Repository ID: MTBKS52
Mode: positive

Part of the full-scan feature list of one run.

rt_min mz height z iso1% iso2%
15.63 700.679 1.5e1 - - -
15.63 140.962 1.5e1 - - -
15.64 144.985 5.8e1 - - -
15.64 562.534 5.7e1 - - -
15.64 630.612 2.6e1 - - -
15.64 103.962 2.0e1 - - -
15.64 484.411 2.0e1 - - -
15.64 690.704 2.0e1 - - -
15.64 632.438 1.8e1 - - -
15.64 564.557 5.9e1 - - -
15.64 604.585 4.2e1 - - -
15.64 674.664 3.1e1 - - -
15.64 100.962 1.8e1 - - -
15.65 223.995 4.3e1 - - -
15.65 574.541 4.2e1 - - -
15.65 565.555 3.7e1 - - -
15.65 581.593 2.8e1 - - -
15.65 659.634 1.9e1 - - -
15.65 694.725 1.7e1 - - -
15.65 492.456 1.5e1 - - -
15.66 598.639 3.0e1 - - -
15.66 707.504 1.5e1 - - -
15.67 622.629 4.7e1 - - -
15.67 650.649 4.1e1 - - -
15.67 666.695 2.0e1 - - -
15.67 497.493 1.8e1 - - -
15.68 537.528 3.2e1 - - -
15.68 684.648 1.9e1 - - -
15.68 661.652 1.8e1 - - -
15.68 530.462 1.4e1 - - -
15.69 554.571 5.6e1 - - -
15.69 625.657 2.1e1 - - -
15.69 698.664 1.5e1 - - -
15.69 536.525 5.6e1 - - -
15.69 567.570 3.8e1 - - -
15.69 284.912 3.0e1 - - -
15.69 565.547 2.7e1 - - -
15.69 603.571 2.2e1 - - -
15.69 663.672 1.8e1 - - -
15.70 578.571 6.3e1 - - -
15.70 588.559 4.2e1 - - -
15.70 616.591 4.0e1 - - -
15.70 512.518 3.5e1 - - -
15.70 650.667 2.8e1 - - -
15.70 182.199 2.2e1 - - -
15.70 561.521 2.1e1 - - -
15.70 601.546 1.5e1 - - -
15.71 574.535 3.6e1 - - -
15.71 933.629 3.5e1 - - -
15.71 581.596 2.6e1 - - -
15.71 619.604 2.5e1 - - -
15.71 549.533 2.4e1 - - -
15.71 241.893 1.9e1 - - -
15.71 677.689 1.7e1 - - -
15.71 939.590 1.7e1 - - -
15.71 615.560 1.5e1 - - -
15.71 728.701 1.5e1 - - -
15.71 114.016 1.5e1 - - -
15.72 524.527 4.3e1 - - -
15.72 678.693 2.7e1 - - -
15.72 365.273 2.2e1 - - -
15.72 715.210 2.0e1 - - -
15.72 631.611 2.0e1 - - -
15.72 509.492 1.9e1 - - -
15.73 590.570 5.5e1 - - -
15.73 632.618 4.3e1 - - -
15.73 644.622 2.9e1 - - -
15.73 609.618 2.6e1 - - -
15.74 512.528 3.5e1 - - -
15.74 647.637 2.7e1 - - -
15.74 182.193 2.5e1 - - -
15.74 656.618 2.2e1 - - -
15.75 618.608 4.1e1 - - -
15.75 565.558 3.9e1 - - -
15.75 146.988 2.9e1 - - -
15.75 609.626 2.6e1 - - -
15.75 690.695 2.5e1 - - -
15.75 670.637 2.2e1 - - -
15.75 587.540 2.1e1 - - -
15.75 136.027 1.7e1 - - -
15.75 932.637 5.1e1 - - -
15.75 574.545 4.4e1 - - -
15.75 579.567 4.1e1 - - -
15.75 664.671 3.7e1 - - -
15.75 522.512 3.6e1 - - -
15.75 535.508 2.5e1 - - -
15.75 689.674 2.2e1 - - -
15.76 554.571 5.1e1 - - -
15.76 582.603 5.0e1 - - -
15.76 145.960 4.1e1 - - -
15.76 660.652 3.4e1 - - -
15.76 558.522 1.9e1 - - -
15.76 528.560 1.8e1 - - -
15.77 144.988 6.2e1 - - -
15.77 606.604 5.9e1 - - -
15.77 590.570 5.8e1 - - -
15.77 618.601 5.0e1 - - -
15.77 534.509 4.2e1 - - -
15.77 933.654 3.1e1 - - -
15.77 532.482 2.6e1 - - -
